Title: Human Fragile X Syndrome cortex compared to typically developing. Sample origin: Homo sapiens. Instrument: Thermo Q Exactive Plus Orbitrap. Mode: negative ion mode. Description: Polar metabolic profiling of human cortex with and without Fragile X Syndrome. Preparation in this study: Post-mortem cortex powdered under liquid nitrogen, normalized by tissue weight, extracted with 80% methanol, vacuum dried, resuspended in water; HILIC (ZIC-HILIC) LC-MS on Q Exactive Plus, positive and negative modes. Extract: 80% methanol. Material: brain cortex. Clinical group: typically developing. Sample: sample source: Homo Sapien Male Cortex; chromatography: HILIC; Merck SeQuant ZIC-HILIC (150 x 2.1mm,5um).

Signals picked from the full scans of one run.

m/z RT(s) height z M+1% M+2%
390.232 106 3.0e4 - - -
398.266 106 2.8e4 - - -
586.638 107 1.1e5 3 57 -
256.101 107 7.7e4 - - -
255.124 107 6.0e4 - - -
225.149 107 5.3e4 - - -
194.100 107 5.2e4 - - -
570.280 107 5.0e4 - - -
880.462 107 4.8e4 2 94 -
375.218 107 4.5e4 1 25 -
154.063 107 4.1e4 - - -
238.078 107 4.1e4 - - -
223.134 107 4.0e4 - - -
285.207 107 3.6e4 - - -
238.091 107 2.8e4 - - -
582.342 107 9.5e4 1 32 -
498.290 107 6.6e4 - - -
584.358 107 5.4e4 - - -
391.213 107 5.1e4 1 38 -
270.117 107 4.6e4 - - -
516.156 107 3.1e4 - - -
143.107 109 3.0e5 - - -
480.310 109 1.5e5 - - -
452.279 109 1.4e5 - - -
213.149 109 1.3e5 - - -
169.123 109 7.6e4 - - -
183.138 109 6.5e4 - - -
227.165 109 4.4e4 - - -
462.299 109 3.0e4 - - -
351.218 109 1.1e5 1 28 -
274.112 109 4.1e4 - - -
248.973 109 3.0e4 - - -
409.236 110 1.8e5 - - -
187.133 110 1.1e5 - - -
741.041 110 9.2e4 3 104 -
199.133 110 6.3e4 - - -
928.471 110 6.1e4 - - -
81.338 110 5.5e4 - - -
406.148 110 4.3e4 - - -
509.157 110 3.6e4 - - -
81.375 110 3.2e4 - - -
393.229 110 2.9e4 - - -
367.213 110 1.3e5 1 26 -
329.190 110 3.2e4 - - -
165.040 112 3.1e5 - - -
155.107 112 7.0e4 - - -
225.113 112 6.4e4 - - -
203.128 112 5.7e4 - - -
191.107 112 5.0e4 - - -
213.113 112 5.0e4 - - -
197.118 112 4.9e4 - - -
229.144 112 4.6e4 - - -
227.038 112 3.9e4 - - -
80.300 112 3.4e4 - - -
327.218 112 3.3e4 - - -
167.107 112 3.2e4 - - -
258.117 112 9.5e4 - - -
249.113 112 5.2e4 - - -
132.056 113 3.0e5 - - -
145.051 113 2.0e5 - - -
155.070 113 1.7e5 - - -
202.090 113 1.5e5 1 20 -
92.024 113 9.0e4 - - -
107.024 113 6.2e4 - - -
137.060 113 5.7e4 - - -
124.051 113 5.5e4 - - -
149.009 113 5.1e4 - - -
93.008 113 4.5e4 - - -
943.489 113 4.0e4 - - -
168.049 113 3.6e4 - - -
260.096 113 3.6e4 - - -
151.050 113 3.5e4 - - -
96.055 113 3.2e4 - - -
259.112 113 8.4e4 - - -
329.234 113 6.4e4 1 32 -
241.144 113 5.0e4 - - -
221.082 113 3.0e4 - - -
227.129 114 1.1e5 1 17 -
113.060 114 8.3e4 - - -
353.234 114 7.4e4 1 20 -
177.091 114 5.5e4 - - -
211.097 114 4.7e4 - - -
97.065 114 4.2e4 - - -
193.086 114 3.9e4 - - -
199.043 114 3.8e4 - - -
230.997 114 3.5e4 - - -
215.129 114 3.0e4 - - -
288.255 114 3.0e4 - - -
141.091 116 1.0e5 - - -
99.044 116 8.7e4 - - -
353.161 116 6.2e4 1 23 -
273.135 116 5.7e4 - - -
311.140 116 5.4e4 - - -
127.112 116 4.6e4 - - -
343.132 116 3.2e4 - - -
383.208 116 6.4e4 - - -
314.144 116 3.8e4 - - -
91.029 117 1.7e5 - - -
448.307 117 1.3e5 1 28 -
133.051 117 1.1e5 - - -
224.062 117 9.9e4 2 37 -
143.070 117 8.3e4 - - -
81.044 117 8.0e4 - - -
137.035 117 5.2e4 - - -
125.096 117 5.1e4 - - -
213.089 117 3.9e4 - - -
108.055 117 3.6e4 - - -
160.051 117 3.6e4 - - -
337.123 117 3.5e4 - - -
303.139 118 2.1e5 1 15 -
557.330 118 1.8e5 1 23 -
374.176 118 1.2e5 1 20 -
107.043 119 6.8e4 - - -
139.075 119 6.5e4 - - -
225.008 119 6.2e4 - - -
305.115 119 4.2e4 - - -
259.119 119 4.1e4 - - -
241.156 119 2.9e4 - - -
360.160 119 3.8e4 - - -
346.106 119 3.1e4 - - -
312.128 119 2.8e4 - - -
277.156 120 3.3e5 1 20 -
246.081 120 1.4e5 - - -
369.228 120 1.2e5 1 30 -
263.628 120 1.0e5 - - -
514.285 120 1.0e5 1 29 -
107.049 120 9.7e4 - - -
168.102 120 9.7e4 - - -
201.113 120 8.6e4 - - -
185.117 120 8.2e4 - - -
232.101 120 7.1e4 - - -
169.086 120 6.7e4 - - -
201.149 120 6.0e4 - - -
288.620 120 3.9e4 - - -
195.102 120 3.6e4 - - -
136.996 120 3.3e4 - - -
289.122 120 3.0e4 - - -
539.308 120 5.8e4 - - -
321.095 120 5.7e4 - - -
479.286 120 5.7e4 - - -
340.224 120 3.8e4 - - -
576.352 120 3.1e4 - - -
283.167 120 2.8e4 - - -
713.022 122 3.1e5 3 114 -
79.744 122 2.8e5 - - -
159.084 122 2.6e5 - - -
707.679 122 2.5e5 3 143 -
279.081 122 2.1e5 - - -
79.818 122 2.1e5 - - -
175.097 122 2.1e5 - - -
632.048 122 2.0e5 2 46 -
177.055 122 1.9e5 - - -
465.271 122 1.8e5 1 23 -
159.102 122 1.8e5 - - -
723.695 122 1.7e5 3 77 -
78.743 122 1.6e5 - - -
78.706 122 1.5e5 - - -
495.282 122 1.5e5 1 23 -
624.789 122 1.5e5 2 77 -
225.124 122 1.4e5 - - -
145.086 122 1.4e5 - - -
735.709 122 1.4e5 - - -
210.118 122 1.4e5 - - -
699.006 122 1.1e5 3 102 -
247.137 122 1.1e5 - - -
207.012 122 1.0e5 - - -
737.050 122 9.4e4 - - -
127.075 122 8.4e4 - - -
153.091 122 8.3e4 - - -
328.123 122 8.2e4 - - -
232.131 122 7.6e4 - - -
189.113 122 7.3e4 - - -
228.160 122 7.0e4 - - -
269.151 122 6.6e4 - - -
183.102 122 6.2e4 - - -
435.262 122 5.8e4 - - -
78.958 122 5.7e4 - - -
399.203 122 5.1e4 - - -
254.145 122 5.0e4 - - -
283.155 122 4.9e4 - - -
301.121 122 4.8e4 - - -
271.119 122 4.8e4 - - -
407.208 122 4.7e4 - - -
315.182 122 4.6e4 - - -
273.171 122 4.3e4 - - -
257.103 122 4.2e4 - - -
231.124 122 4.1e4 - - -
111.044 122 4.1e4 - - -
329.161 122 3.9e4 - - -
217.108 122 3.9e4 - - -
528.265 122 3.9e4 - - -
423.203 122 3.8e4 - - -
331.177 122 3.5e4 - - -
262.143 122 3.1e4 - - -
328.188 122 3.1e4 - - -
344.219 122 3.0e4 - - -
289.130 122 2.9e4 - - -
604.537 122 3.1e5 - - -
263.140 122 2.9e5 1 14 -
290.088 122 2.5e5 1 12 -
